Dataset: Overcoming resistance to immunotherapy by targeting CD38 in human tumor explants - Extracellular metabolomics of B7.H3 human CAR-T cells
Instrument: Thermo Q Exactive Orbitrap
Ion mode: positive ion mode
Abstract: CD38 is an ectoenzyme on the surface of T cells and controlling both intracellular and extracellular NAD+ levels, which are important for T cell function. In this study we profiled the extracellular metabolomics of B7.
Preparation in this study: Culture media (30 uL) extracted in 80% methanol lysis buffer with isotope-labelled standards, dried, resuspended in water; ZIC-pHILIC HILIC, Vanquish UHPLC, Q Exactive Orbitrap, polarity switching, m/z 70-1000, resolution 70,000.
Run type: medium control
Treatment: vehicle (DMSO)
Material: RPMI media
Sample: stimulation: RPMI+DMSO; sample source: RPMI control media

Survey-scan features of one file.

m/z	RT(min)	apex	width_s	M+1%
97.076	4.42	9.0e5	6	-
151.098	4.42	8.6e5	8	-
136.087	4.42	7.4e5	9	-
123.067	4.42	6.5e5	6	-
244.118	4.42	6.3e5	20	-
246.114	4.42	5.7e5	18	-
340.114	4.42	5.1e5	37	-
169.109	4.42	4.8e5	8	-
189.070	4.42	4.4e5	38	-
254.114	4.42	4.1e5	28	-
259.129	4.42	4.0e5	38	-
206.103	4.42	3.5e5	6	-
353.140	4.44	1.9e6	29	-
353.099	4.44	1.5e6	16	-
397.081	4.44	1.1e6	60	-
187.072	4.44	8.4e5	12	-
437.149	4.44	8.1e5	5	-
353.146	4.44	7.8e5	16	-
193.109	4.44	7.5e5	6	-
198.077	4.44	7.1e5	8	-
166.050	4.44	6.8e5	9	-
352.938	4.44	3.9e5	26	-
117.066	4.44	3.9e5	10	-
252.090	4.46	6.1e5	25	-
210.134	4.48	1.5e6	17	-
550.198	4.48	1.4e6	9	30
467.197	4.48	1.3e6	13	22
114.059	4.48	1.1e6	11	-
114.075	4.48	8.7e5	16	-
275.139	4.48	4.0e5	26	-
403.183	4.50	2.9e6	9	17
333.177	4.50	1.1e6	20	-
198.080	4.50	8.6e5	15	-
347.104	4.50	5.2e5	33	-
120.081	4.52	1.7e6	5	-
114.099	4.52	1.5e6	6	-
181.080	4.52	4.5e5	23	-
157.061	4.52	3.7e5	22	-
114.061	4.54	2.5e6	6	-
173.092	4.54	1.1e6	23	-
114.033	4.56	2.1e6	5	-
114.078	4.56	7.9e5	16	-
198.097	4.56	7.7e5	20	-
187.225	4.56	6.6e5	164	-
441.198	4.56	4.4e5	15	-
96.056	4.56	3.8e5	45	-
100.112	4.56	3.4e5	30	-
114.098	4.57	2.6e6	11	-
129.066	4.57	2.1e6	15	-
114.054	4.57	1.1e6	14	-
438.181	4.57	4.4e5	8	-
86.071	4.59	2.5e6	17	-
166.073	4.59	2.1e6	20	-
231.149	4.59	5.4e5	20	-
227.137	4.59	5.4e5	13	-
312.150	4.59	4.8e5	13	-
155.093	4.63	6.9e5	21	-
311.038	4.63	5.9e5	24	-
488.158	4.63	5.0e5	15	-
152.022	4.63	4.6e5	11	-
326.146	4.63	3.9e5	17	-
339.141	4.65	2.1e6	10	-
228.122	4.65	1.7e6	11	-
128.034	4.65	1.1e6	11	-
114.073	4.67	1.8e6	20	-
402.115	4.67	1.7e6	14	27
114.052	4.67	8.5e5	8	-
115.073	4.67	6.6e5	11	-
241.155	4.71	2.9e6	18	15
199.085	4.71	1.4e6	37	-
91.053	4.71	7.2e5	24	-
114.081	4.71	5.9e5	11	-
508.187	4.71	5.0e5	15	-
139.070	4.71	4.3e5	9	-
328.161	4.71	3.5e5	13	-
352.198	4.71	3.5e5	17	-
114.099	4.73	2.1e6	10	-
226.082	4.73	2.1e6	15	-
278.087	4.73	1.9e6	15	-
120.075	4.73	1.3e6	7	-
469.195	4.73	1.0e6	11	-
170.093	4.73	1.0e6	15	-
127.087	4.73	4.1e5	7	-
237.087	4.75	1.1e6	15	-
267.077	4.75	5.5e5	26	-
357.119	4.75	4.7e5	20	-
217.064	4.77	7.9e5	31	-
350.121	4.77	6.2e5	31	-
322.176	4.77	4.6e5	32	-
490.176	4.77	4.3e5	7	-
230.158	4.78	6.0e5	29	-
353.140	4.80	2.2e6	24	-
411.178	4.80	8.9e5	17	-
166.110	4.80	8.5e5	17	-
481.176	4.80	7.6e5	34	-
174.113	4.80	7.3e5	38	-
98.071	4.80	6.8e5	7	-
137.082	4.80	6.6e5	8	-
253.131	4.80	4.9e5	17	-
104.058	4.82	3.3e6	14	-
597.206	4.82	1.5e6	14	-
393.069	4.82	5.2e5	24	-
705.226	4.84	2.7e6	21	-
250.092	4.84	2.2e6	30	-
166.143	4.84	2.0e6	10	-
311.123	4.84	1.7e6	59	-
120.115	4.84	1.4e6	16	-
132.053	4.84	8.2e5	10	-
161.046	4.84	8.2e5	24	-
392.076	4.84	8.0e5	13	-
353.294	4.84	6.1e5	11	-
420.202	4.84	5.0e5	17	-
137.071	4.84	5.0e5	7	-
120.087	4.86	2.6e6	10	-
120.045	4.86	1.4e6	10	-
353.146	4.86	1.0e6	24	-
191.090	4.86	6.7e5	17	-
561.210	4.86	6.1e5	20	-
411.124	4.86	4.9e5	14	-
88.278	4.86	4.8e5	28	-
444.127	4.86	4.4e5	9	-
149.064	4.86	4.1e5	13	-
220.070	4.86	3.9e5	30	-
207.113	4.88	3.1e6	16	-
128.053	4.88	2.2e6	22	-
102.047	4.88	8.4e5	14	-
120.094	4.88	6.9e5	14	-
598.208	4.88	5.5e5	17	-
467.196	4.88	4.9e5	13	-
727.209	4.90	2.9e6	22	-
119.073	4.90	1.4e6	14	-
518.196	4.90	1.0e6	18	-
377.094	4.90	9.0e5	31	-
347.083	4.90	7.6e5	28	-
687.215	4.90	6.4e5	18	-
114.037	4.92	2.8e6	21	-
91.054	4.92	2.2e6	20	-
550.198	4.92	2.1e6	17	34
174.058	4.92	1.8e6	26	-
77.039	4.92	1.7e6	14	-
210.050	4.92	1.4e6	22	-
148.076	4.92	1.4e6	20	-
263.121	4.92	1.1e6	24	-
247.092	4.92	1.0e6	20	-
152.108	4.92	8.1e5	11	-
158.091	4.92	8.1e5	20	-
79.054	4.92	7.7e5	16	-
298.115	4.92	6.9e5	17	-
177.103	4.92	6.6e5	31	-
182.081	4.92	5.9e5	20	-
178.118	4.92	5.5e5	18	-
377.105	4.92	4.8e5	10	-
271.093	4.92	3.8e5	21	-
331.109	4.94	2.8e6	34	-
395.127	4.94	2.3e6	26	23
166.098	4.94	1.8e6	21	-
560.206	4.94	1.6e6	18	-
404.218	4.94	8.2e5	25	-
105.070	4.94	7.6e5	17	-
253.131	4.94	5.9e5	8	-
187.225	4.94	5.4e5	31	-
108.053	4.94	5.0e5	13	-
199.117	4.94	3.8e5	13	-
728.211	4.96	1.1e6	20	28
230.114	4.98	1.9e6	18	-
162.039	4.98	5.6e5	24	-
189.070	4.98	4.8e5	11	-
120.071	4.98	3.5e5	8	-
166.106	5.00	3.5e5	11	-
314.110	5.01	4.3e5	25	-
222.080	5.03	6.3e5	30	-
417.110	5.03	4.8e5	18	-
347.104	5.03	4.4e5	25	-
353.152	5.03	4.3e5	7	-
128.107	5.03	4.2e5	63	-
172.097	5.03	4.2e5	26	-
276.159	5.03	3.5e5	11	-
325.122	5.05	2.1e6	39	22
325.155	5.05	1.4e6	41	21
268.133	5.05	1.0e6	21	-
234.149	5.05	7.9e5	25	-
329.093	5.05	7.8e5	13	-
332.112	5.05	6.9e5	36	-
347.137	5.05	6.1e5	29	-
192.102	5.05	5.6e5	32	-
120.047	5.05	5.2e5	7	-
615.230	5.05	4.3e5	22	-
167.084	5.07	8.7e5	10	-
120.066	5.09	3.2e6	17	-
173.045	5.09	1.5e6	25	-
168.113	5.09	3.4e5	18	-
157.061	5.11	2.7e6	30	-
155.034	5.11	1.2e6	26	-
200.092	5.11	8.8e5	55	-
290.087	5.11	8.2e5	37	-
252.034	5.11	7.8e5	32	-
189.124	5.11	7.7e5	30	-
198.078	5.11	5.8e5	7	-
130.050	5.11	4.3e5	18	-
162.076	5.11	4.0e5	24	-
109.101	5.11	4.0e5	26	-
244.082	5.11	3.8e5	11	-
343.064	5.11	3.5e5	8	-
258.134	5.13	2.6e6	28	13
129.066	5.13	1.8e6	14	-
204.087	5.13	1.8e6	22	-
213.099	5.13	1.5e6	37	14
201.124	5.13	1.1e6	17	-
114.055	5.13	9.6e5	21	-
199.072	5.13	8.4e5	15	-
312.152	5.13	7.6e5	10	-
160.061	5.13	7.3e5	23	-
212.103	5.13	6.2e5	17	-
126.055	5.13	5.8e5	22	-
158.093	5.13	5.2e5	39	-
261.108	5.13	4.9e5	18	-
158.081	5.13	4.5e5	21	-
179.093	5.13	4.3e5	13	-
112.084	5.13	4.1e5	16	-
256.129	5.13	3.8e5	15	-
273.108	5.13	3.7e5	28	-
188.093	5.13	3.4e5	20	-
230.139	5.15	2.5e6	24	11
201.087	5.15	2.3e6	17	-
186.076	5.15	1.9e6	20	-
139.098	5.15	1.8e6	14	-
128.071	5.15	1.4e6	28	-
88.076	5.15	1.0e6	39	-
242.114	5.15	9.6e5	22	-
189.074	5.15	8.2e5	13	-
398.129	5.15	6.6e5	38	-
151.087	5.15	6.6e5	17	-
273.119	5.15	4.9e5	18	-
291.640	5.15	4.1e5	28	-
168.064	5.15	4.1e5	15	-
292.140	5.15	4.0e5	28	-
124.087	5.17	1.9e6	29	-
73.076	5.17	1.3e6	8	-
248.149	5.17	1.1e6	25	-
294.172	5.17	7.7e5	17	-
184.061	5.17	6.1e5	16	-
172.080	5.17	5.8e5	38	-
320.151	5.17	4.5e5	20	-
282.118	5.17	4.5e5	14	-
137.055	5.17	4.4e5	14	-
130.086	5.17	3.9e5	13	-
206.103	5.17	3.8e5	9	-
178.123	5.17	3.7e5	34	-
213.124	5.17	3.7e5	15	-
137.071	5.19	1.8e6	6	-
144.066	5.19	1.3e6	25	-
156.066	5.19	7.9e5	22	-
137.038	5.19	6.5e5	12	-
122.072	5.19	6.1e5	12	-
176.092	5.19	5.8e5	37	-
152.082	5.19	5.7e5	28	-
176.071	5.19	4.8e5	21	-
112.040	5.19	3.9e5	22	-
210.113	5.19	3.9e5	17	-
283.140	5.19	3.9e5	18	-
137.040	5.21	1.9e6	8	-
195.077	5.21	1.0e6	16	-
137.082	5.21	8.7e5	9	-
183.077	5.21	8.5e5	17	-
98.071	5.21	7.6e5	8	-
132.066	5.21	5.5e5	21	-
101.071	5.21	5.4e5	15	-
308.117	5.21	4.9e5	28	51
100.076	5.21	4.0e5	40	-
240.143	5.21	3.5e5	16	-
248.094	5.21	3.5e5	13	-
125.071	5.23	1.6e6	21	-
364.137	5.23	1.2e6	10	19
314.088	5.23	1.1e6	9	-
123.055	5.23	1.0e6	25	-
232.082	5.23	7.4e5	45	-
510.226	5.23	7.0e5	15	-
313.092	5.23	5.9e5	8	-
256.101	5.23	4.8e5	28	-
155.107	5.23	4.6e5	20	-
169.134	5.23	3.7e5	22	-
455.189	5.23	3.4e5	12	-
228.098	5.24	3.0e6	14	10
394.188	5.24	1.5e6	12	-
144.982	5.24	1.2e6	25	-
123.081	5.24	1.1e6	16	-
273.085	5.24	9.0e5	8	-
102.055	5.24	8.8e5	20	-
240.109	5.24	8.2e5	13	-
138.055	5.24	7.3e5	14	-
124.040	5.24	6.6e5	21	-
178.073	5.24	6.3e5	18	-
146.981	5.24	6.0e5	18	-
89.071	5.24	4.7e5	20	-
168.139	5.24	4.4e5	26	-
174.076	5.24	3.9e5	23	-
130.159	5.26	3.1e6	26	-
142.050	5.26	1.8e6	15	-
295.066	5.26	1.5e6	14	19
273.126	5.26	1.5e6	9	17
124.063	5.26	9.1e5	15	-
203.103	5.26	8.3e5	18	-
156.085	5.26	5.5e5	15	-
153.066	5.26	5.0e5	46	-
110.035	5.26	4.8e5	12	-
152.047	5.26	4.7e5	53	-
217.155	5.26	4.6e5	16	-
283.122	5.26	4.4e5	52	-
171.149	5.26	4.2e5	51	-
234.098	5.26	3.8e5	29	-
119.035	5.28	8.0e5	17	-
194.085	5.28	7.6e5	43	-
200.055	5.28	6.2e5	16	-
220.082	5.28	5.1e5	23	-
185.056	5.28	4.2e5	12	-
186.160	5.28	4.0e5	28	-
137.071	5.30	2.4e6	14	-
137.042	5.30	2.0e6	8	-
160.031	5.30	7.9e5	21	-
137.090	5.30	5.3e5	12	-
109.076	5.30	5.0e5	12	-
108.068	5.30	4.5e5	18	-
137.041	5.32	1.9e6	16	-
81.045	5.32	1.1e6	174	-
174.090	5.32	7.5e5	15	-
168.066	5.32	4.6e5	15	-
280.139	5.32	3.6e5	20	-
175.002	5.34	1.7e6	18	-
415.099	5.34	7.1e5	34	-
173.100	5.34	6.7e5	13	-
173.099	5.34	4.1e5	7	-
509.219	5.36	1.6e6	56	-
262.165	5.36	1.3e6	24	-
148.097	5.36	1.1e6	17	-
269.137	5.36	3.7e5	17	-
87.093	5.38	5.8e5	6	-
450.178	5.38	3.7e5	7	-
136.076	5.40	1.4e6	43	-
132.084	5.40	7.1e5	23	-
112.087	5.42	3.3e6	5	-
73.076	5.42	1.5e6	6	-
217.097	5.42	1.3e6	20	-
154.098	5.42	1.2e6	8	-
291.170	5.42	1.1e6	16	-
136.087	5.42	8.4e5	15	-
127.087	5.42	6.3e5	30	-
420.150	5.42	5.9e5	37	-
128.082	5.42	5.7e5	11	-
184.108	5.42	3.5e5	24	-
87.103	5.44	5.5e5	11	-
146.060	5.46	5.8e5	20	-
419.220	5.46	5.6e5	7	-
86.104	5.46	3.8e5	16	-
436.162	5.46	3.6e5	11	-
192.066	5.47	2.0e6	17	-
245.150	5.47	1.7e6	18	-
241.082	5.47	6.4e5	21	-
144.102	5.49	2.4e6	21	-
258.109	5.49	5.8e5	18	-
251.070	5.49	5.3e5	6	-
319.116	5.49	4.5e5	9	-
316.137	5.51	2.7e6	43	-
102.066	5.51	1.1e6	13	-
175.119	5.51	8.7e5	56	-
187.144	5.51	6.4e5	16	-
123.067	5.51	4.8e5	10	-
230.114	5.53	2.1e6	21	-
159.077	5.53	3.6e5	13	-
132.143	5.55	2.8e6	8	-
132.110	5.55	2.1e6	9	-
132.086	5.55	1.3e6	10	-
87.094	5.55	1.2e6	17	-
416.261	5.55	6.5e5	11	-
417.110	5.55	4.9e5	13	-
255.130	5.55	4.3e5	13	-
343.064	5.55	3.9e5	21	-
221.092	5.57	3.1e6	21	14
138.116	5.57	1.5e6	19	-
132.119	5.59	1.3e6	10	-
86.093	5.59	1.3e6	6	-
132.090	5.59	1.1e6	9	-
269.125	5.61	5.1e5	21	-
201.168	5.61	4.9e5	42	-
320.134	5.65	1.1e6	21	-
151.144	5.65	6.1e5	13	-
184.108	5.65	4.1e5	21	-
200.165	5.67	3.2e6	50	-
227.086	5.67	5.4e5	14	-
202.119	5.67	3.9e5	14	-
176.092	5.68	4.2e5	16	-
175.087	5.68	3.7e5	30	-
142.087	5.68	3.7e5	14	-
163.072	5.70	4.2e5	16	-
186.160	5.70	4.0e5	18	-
249.108	5.70	3.6e5	23	-
122.072	5.72	6.6e5	5	-
137.083	5.72	5.8e5	7	-
168.077	5.72	4.7e5	13	-
115.123	5.72	3.9e5	20	-
138.067	5.72	3.7e5	10	-
